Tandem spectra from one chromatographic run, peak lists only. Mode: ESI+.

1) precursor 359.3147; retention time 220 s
strong (>30%): 267.2666 301.1359 341.3020 342.0966 359.3194
medium (5-30%): 59.0616 123.0461 257.9726 272.1703 285.2719 298.9548 299.3210 311.3505 341.3512

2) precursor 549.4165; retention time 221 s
strong (>30%): 549.4164
medium (5-30%): 133.0848 177.1113 317.1065 489.2497 540.9030
weak (<5%): 89.0617 221.1331 377.1347 507.2608 532.2670 532.2842 532.3124 532.3807

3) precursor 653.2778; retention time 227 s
strong (>30%): 653.2806
medium (5-30%): 413.2696 541.1538 597.2224
weak (<5%): 184.0737 262.9797 329.0935 485.1142 593.3378 609.2564 636.3156 636.3593 651.2067

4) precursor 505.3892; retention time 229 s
strong (>30%): 496.8769 505.3902
medium (5-30%): 133.0581 133.0851 362.2260
weak (<5%): 59.0621 115.0834 187.1517 267.2973 355.8050 385.3691 392.3187 488.2991

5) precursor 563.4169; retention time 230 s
strong (>30%): 285.1641 563.4189
medium (5-30%): 59.0616 173.0743 285.1860 413.2671 510.4072
weak (<5%): 88.1140 173.0895 504.2240 518.3987 546.4304

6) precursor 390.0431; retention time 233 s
strong (>30%): 149.0231 373.3172
medium (5-30%): 111.0426 129.0544 130.0566 147.0622 167.0322 279.1583 280.1613 307.1570 349.0563 355.2044 355.2872 372.3238

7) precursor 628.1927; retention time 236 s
strong (>30%): 355.0687 371.1006 628.1912
medium (5-30%): 207.0317 223.0630 266.9981 281.0492 297.0833 341.0180 429.0908 445.1181 593.1570 611.1656

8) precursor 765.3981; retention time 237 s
strong (>30%): 748.3743
medium (5-30%): 542.2070 765.4016
weak (<5%): 378.1835 486.1432

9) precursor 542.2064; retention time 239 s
strong (>30%): 542.2055
medium (5-30%): 238.0264 294.0871 322.1242 378.1849 486.1450
weak (<5%): 117.0090 135.0189 308.0070 350.1560 496.1608 496.1715 507.3251 525.3966

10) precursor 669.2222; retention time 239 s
strong (>30%): 669.2200
medium (5-30%): 59.0623 219.1741 279.0942 279.1609 413.2639
weak (<5%): 278.9541 279.1232 346.1599 414.2802 429.2277 608.8561 609.0981 651.0412

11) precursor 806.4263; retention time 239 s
strong (>30%): 414.2683 415.2732 806.4240
medium (5-30%): 413.2652 416.2749 748.3707
weak (<5%): 59.0633

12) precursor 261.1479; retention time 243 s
strong (>30%): 98.9784 140.0019 149.0245
medium (5-30%): 141.0013 159.9958 160.0402 201.0662 202.1007 244.1149

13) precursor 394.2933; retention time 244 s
strong (>30%): 149.0234 150.0262 151.0277 152.0305 394.2909
medium (5-30%): 167.0294 168.0360 169.0379 170.0419 281.1610 282.1682
weak (<5%): 114.1372 264.1548 280.1624

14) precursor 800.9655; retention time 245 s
strong (>30%): 391.2842 392.2854 393.2893
medium (5-30%): 149.0226 150.0253 167.0333 279.1599 280.1610

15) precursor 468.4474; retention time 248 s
strong (>30%): 313.3205 468.4512
medium (5-30%): 142.1586 172.1695 283.1747 339.3000 451.3616

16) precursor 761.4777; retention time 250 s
strong (>30%): 219.1737 761.4844
medium (5-30%): 744.4576
weak (<5%): 179.1062 184.0720 688.3945

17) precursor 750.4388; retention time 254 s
strong (>30%): 750.4419
medium (5-30%): 413.2682 543.2079 544.2136
weak (<5%): 184.0718 185.0773 294.0861 295.0874 314.1101 378.1871 379.1869 532.2825 542.2007 732.5353

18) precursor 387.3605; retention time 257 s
strong (>30%): 387.3609
medium (5-30%): 85.0666 173.1303 327.0807 369.3558
weak (<5%): 59.0631 119.0879 215.1382 233.2172 287.2763 301.1458 326.9646 370.1329 370.1890

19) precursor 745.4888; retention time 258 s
strong (>30%): 219.1734 745.4969
medium (5-30%): 728.4612
weak (<5%): 184.0725 562.4557 672.4008 686.4438

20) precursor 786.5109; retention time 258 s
strong (>30%): 786.5169
medium (5-30%): 184.0744 768.5272
weak (<5%): 59.0631 219.1778 387.2585 396.2732 413.2576 547.3336 601.5244 662.8383 726.3694 768.4908 769.4028

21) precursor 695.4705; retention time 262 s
strong (>30%): 219.1728 580.5433 695.4802
medium (5-30%): 414.2664 579.5438 580.5110 583.2588
weak (<5%): 184.0672

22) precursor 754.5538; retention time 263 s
strong (>30%): 754.5571
medium (5-30%): 184.0708
weak (<5%): 109.1062 571.4703 613.4946 622.3530 672.4540 692.7646 736.5068 737.5625

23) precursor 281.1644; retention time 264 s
strong (>30%): 149.0229 150.0261 151.0277
medium (5-30%): 206.0896 207.0911 281.1659
weak (<5%): 205.0845

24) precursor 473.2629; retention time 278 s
strong (>30%): 361.1920 417.1598 417.2528 473.2645
medium (5-30%): 59.0634 147.0207 249.0699 305.0436 305.1305 413.2653
weak (<5%): 147.1149

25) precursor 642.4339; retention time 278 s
strong (>30%): 625.4115 642.4368
medium (5-30%): 119.0858 385.2936 487.3408 491.3329 505.3589 625.3156
weak (<5%): 239.2418 505.3354

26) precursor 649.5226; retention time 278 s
strong (>30%): 649.5276
medium (5-30%): 184.0730

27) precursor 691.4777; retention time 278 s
strong (>30%): 413.2633 691.4777
medium (5-30%): 59.0630 301.1408

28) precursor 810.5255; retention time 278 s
strong (>30%): 311.2586 385.2743 793.5035 810.5332
medium (5-30%): 775.4904
weak (<5%): 757.4886 775.5168

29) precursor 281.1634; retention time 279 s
strong (>30%): 149.0231 150.0262 151.0279
medium (5-30%): 121.0277 206.0884 207.0924 281.1655

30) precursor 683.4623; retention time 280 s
strong (>30%): 623.3142
medium (5-30%): 500.4435 510.1884 511.1901 567.2510 622.3135 624.4320
weak (<5%): 566.2549

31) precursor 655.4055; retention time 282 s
strong (>30%): 655.4025
medium (5-30%): 530.3380 530.3595 582.2526 638.2971 638.3199
weak (<5%): 526.1814 530.3859 581.2433 582.2197 624.3116 638.3782

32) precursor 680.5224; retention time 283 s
strong (>30%): 59.0630 621.3097
medium (5-30%): 184.0732 509.1844 565.2417 680.5176
weak (<5%): 60.0643 453.1255 622.3123 678.1898

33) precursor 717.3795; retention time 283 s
strong (>30%): 717.3780
medium (5-30%): 97.0770 699.5671
weak (<5%): 184.0744 602.5133

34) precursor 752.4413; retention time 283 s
strong (>30%): 132.1369 752.4380
medium (5-30%): 184.0709
weak (<5%): 132.1128 185.0775 478.3228 621.3146

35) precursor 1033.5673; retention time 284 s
strong (>30%): 413.2643 643.2879 1033.5646

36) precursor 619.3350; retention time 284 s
strong (>30%): 478.4201
medium (5-30%): 337.1385 475.0038

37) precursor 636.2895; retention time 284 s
strong (>30%): 184.0744 621.3046

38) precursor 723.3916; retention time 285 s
strong (>30%): 102.1287 622.3108
medium (5-30%): 103.0870 103.1317 621.3029 621.3313
weak (<5%): 184.0749

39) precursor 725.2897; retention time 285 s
strong (>30%): 643.2925 725.2953
medium (5-30%): 684.2314

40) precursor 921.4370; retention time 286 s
strong (>30%): 643.2930 921.4428
medium (5-30%): 301.1408

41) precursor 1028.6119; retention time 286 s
strong (>30%): 621.3121 638.3380
medium (5-30%): 565.2479 1028.6154
weak (<5%): 509.1826

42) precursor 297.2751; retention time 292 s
strong (>30%): 149.0234 150.0265 280.1637
medium (5-30%): 205.0863 206.0889

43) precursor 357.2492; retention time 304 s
strong (>30%): 340.3564 357.2472
medium (5-30%): 136.9339 162.9426 236.2402 239.1412 348.2412

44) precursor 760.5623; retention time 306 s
strong (>30%): 702.5049 760.5671
medium (5-30%): 184.0725 601.5150 742.5299
weak (<5%): 619.4731 619.5262

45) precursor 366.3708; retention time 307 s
strong (>30%): 88.1132
medium (5-30%): 284.2968

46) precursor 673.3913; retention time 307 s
strong (>30%): 673.3914
medium (5-30%): 184.0751
weak (<5%): 301.1421 656.4169

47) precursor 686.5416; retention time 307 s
strong (>30%): 391.2846
medium (5-30%): 149.0227 205.0866 279.1600 675.5355 686.5381
weak (<5%): 167.0325

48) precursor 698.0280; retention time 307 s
strong (>30%): 514.4614 638.4524 639.4536
medium (5-30%): 474.4640 515.4554 515.4759 698.0176

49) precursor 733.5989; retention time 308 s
strong (>30%): 675.5420
medium (5-30%): 184.0720 455.3121

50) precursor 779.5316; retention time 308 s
strong (>30%): 184.0716 638.4495 678.5022 697.5150
medium (5-30%): 185.0748 334.2709 678.5337 697.4877 761.5095

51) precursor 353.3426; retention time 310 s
strong (>30%): 69.0714 74.0976 252.1288 270.1377
medium (5-30%): 123.0874

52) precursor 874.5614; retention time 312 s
strong (>30%): 874.5605
medium (5-30%): 375.2917 385.2733 518.1642 575.5034 816.6135
weak (<5%): 382.1723 603.5367 691.4685 815.4661 816.5663 839.5258 856.4664 857.5405

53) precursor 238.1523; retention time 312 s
strong (>30%): 196.1459 238.1550
medium (5-30%): 84.0825 127.0850 137.0285 154.0576 196.9192 203.1412 221.1487 221.1655
weak (<5%): 154.0924 155.1269 179.0907 196.1080

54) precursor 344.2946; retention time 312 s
strong (>30%): 327.0778 344.2966
medium (5-30%): 327.0030 328.2630
weak (<5%): 98.9847 174.9928 227.0839 250.9987 314.2469 329.2738

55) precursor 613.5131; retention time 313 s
strong (>30%): 613.5208
medium (5-30%): 59.0616 301.1390 335.1249 356.0617 578.5223
weak (<5%): 207.0351 298.0918

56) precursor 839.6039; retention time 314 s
strong (>30%): 339.2892 340.2928 385.2738 386.2773 822.5353
medium (5-30%): 650.5197 804.5253

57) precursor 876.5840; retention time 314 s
strong (>30%): 599.5060 876.5807
medium (5-30%): 577.5242 603.5295 859.5250
weak (<5%): 311.2577 377.3034 818.5892 858.6097

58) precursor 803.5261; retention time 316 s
strong (>30%): 184.0727 339.2903 385.2720 413.2635
medium (5-30%): 785.5207
weak (<5%): 786.5433

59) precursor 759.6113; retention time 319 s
strong (>30%): 699.5391 701.5561
medium (5-30%): 184.0732 574.4945 640.4734
weak (<5%): 618.5197

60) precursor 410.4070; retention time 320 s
strong (>30%): 410.4058
medium (5-30%): 59.0644 88.1112 132.1362 149.0191 150.0264 151.0272 168.0443 281.1605 357.2853 393.2880
weak (<5%): 132.1008 352.3403 352.3641

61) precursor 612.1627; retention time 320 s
strong (>30%): 223.0593 281.0490 297.0825 355.0729 612.1641
medium (5-30%): 207.0302 299.0621 373.0803 595.1375
weak (<5%): 266.9926 371.0960

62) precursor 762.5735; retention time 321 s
strong (>30%): 704.5223
medium (5-30%): 184.0717 762.5734

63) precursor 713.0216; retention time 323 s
strong (>30%): 529.4792 653.4639 699.5186 699.5496 704.5184
medium (5-30%): 184.0734 521.4669 528.4707 529.5037 640.4553 652.4548 654.4709 704.5448 713.0223

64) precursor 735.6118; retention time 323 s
strong (>30%): 550.4888 677.5549
medium (5-30%): 184.0726 549.4890

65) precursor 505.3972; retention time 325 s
strong (>30%): 505.3970
medium (5-30%): 59.0643
weak (<5%): 115.1277 314.2710

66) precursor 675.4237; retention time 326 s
strong (>30%): 675.4196
medium (5-30%): 184.0718 657.5403
weak (<5%): 88.1112 125.0028 513.5023 534.4531 534.4808 640.5222 657.5051 658.4620

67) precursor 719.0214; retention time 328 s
strong (>30%): 184.0730 711.5451
medium (5-30%): 528.4798 543.4399 652.4517 652.4744 652.4976 689.5466 689.5727 690.5300 690.5818
weak (<5%): 667.4543 711.5100 712.5652

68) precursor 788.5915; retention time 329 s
strong (>30%): 730.5393
medium (5-30%): 184.0731 788.5917

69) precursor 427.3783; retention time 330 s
strong (>30%): 185.1154
medium (5-30%): 57.0734 129.0537 139.1135 203.1253 297.2445 410.4056
weak (<5%): 121.0945

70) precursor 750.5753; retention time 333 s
strong (>30%): 692.5196
medium (5-30%): 184.0716
weak (<5%): 567.4404 691.4302

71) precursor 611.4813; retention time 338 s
strong (>30%): 611.4879
medium (5-30%): 383.1394 439.1973 495.2684 551.3284
weak (<5%): 59.0624 311.2457 495.2991 575.5079 593.5106

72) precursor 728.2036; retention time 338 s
strong (>30%): 184.0719
medium (5-30%): 185.0787 219.1738 341.3080 669.4742 703.5666 710.5645 718.5414 725.5613
weak (<5%): 726.4862

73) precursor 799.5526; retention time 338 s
strong (>30%): 799.5560
medium (5-30%): 184.0734 339.2920 363.2870 599.4941 614.5204
weak (<5%): 149.0238 365.3040 571.4583 600.5115 613.5300 627.5381 781.5271 781.5577

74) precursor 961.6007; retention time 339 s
strong (>30%): 599.5109 961.6033
medium (5-30%): 248.0977 313.2741
weak (<5%): 944.5607

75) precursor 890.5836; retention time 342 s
strong (>30%): 613.5175
medium (5-30%): 391.3223 873.5494 890.5717
weak (<5%): 327.2894 385.2724

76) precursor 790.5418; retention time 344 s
strong (>30%): 601.5175 732.5411 790.5311
medium (5-30%): 184.0724 703.5760 731.4636 731.5404
weak (<5%): 605.5501 607.4555 607.4733 703.5966 718.5226 773.5292 773.5618

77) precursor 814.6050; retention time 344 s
strong (>30%): 756.5519
medium (5-30%): 184.0719 814.6047

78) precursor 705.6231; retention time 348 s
strong (>30%): 184.0733 185.0763
medium (5-30%): 186.0779 687.5698 703.3306
weak (<5%): 125.0002

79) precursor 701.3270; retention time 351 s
strong (>30%): 184.0736 560.4713
medium (5-30%): 264.2787 521.5024 521.5187 538.5162 539.5250 559.4608 560.4459 660.3105 682.5515 683.5679 684.4943

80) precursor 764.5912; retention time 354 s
strong (>30%): 706.5370
medium (5-30%): 184.0731 579.5229 764.5858
weak (<5%): 623.4999

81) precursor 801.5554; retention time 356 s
strong (>30%): 219.1736 339.2885 365.3045
medium (5-30%): 184.0726 616.5399 660.5076 728.4636 765.5361 783.5698 784.4949 784.5359

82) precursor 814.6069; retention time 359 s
strong (>30%): 756.5532 814.5990
medium (5-30%): 184.0738 629.5388

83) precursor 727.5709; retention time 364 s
strong (>30%): 727.5725
medium (5-30%): 544.5060 668.4956
weak (<5%): 586.4925

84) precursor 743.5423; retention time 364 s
strong (>30%): 732.5537 743.5399
medium (5-30%): 184.0730 560.4732 571.4721 684.4681 695.4597
weak (<5%): 538.4904 602.5128

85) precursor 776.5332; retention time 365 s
strong (>30%): 635.5029 776.5440
medium (5-30%): 591.5354 604.5338
weak (<5%): 184.0728

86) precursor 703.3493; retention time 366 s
strong (>30%): 184.0730 562.4891
medium (5-30%): 685.5687

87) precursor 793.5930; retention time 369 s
strong (>30%): 604.5369
medium (5-30%): 603.5312 776.5496

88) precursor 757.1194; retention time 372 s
strong (>30%): 184.0722
medium (5-30%): 185.0781 572.4800 732.5448 732.5695 733.5516 754.5290 755.5394
weak (<5%): 550.4971 597.4841 695.4558 696.4498 754.5699

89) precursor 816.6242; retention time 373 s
strong (>30%): 758.5681
medium (5-30%): 184.0732 816.6212

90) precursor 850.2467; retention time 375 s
strong (>30%): 850.2482
medium (5-30%): 281.0485 341.0130 355.0683 371.1005 429.0862 445.1181 665.5516 815.2059
weak (<5%): 266.9968 503.1036 651.5358 768.5551 815.2412

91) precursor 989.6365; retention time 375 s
strong (>30%): 627.5359 989.6294
medium (5-30%): 248.1042 972.6149

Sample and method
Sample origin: Homo sapiens
Genotype: PPP1R3B knockdown (shRNA 2640)
Medium: delipidated serum DMEM
Strain: HuH-7 Lok
Time: 24 h
Method: positive mode QTOF lipidomics
Treatment: oleic acid 200 uM
Material: cultured hepatoma cells
Study: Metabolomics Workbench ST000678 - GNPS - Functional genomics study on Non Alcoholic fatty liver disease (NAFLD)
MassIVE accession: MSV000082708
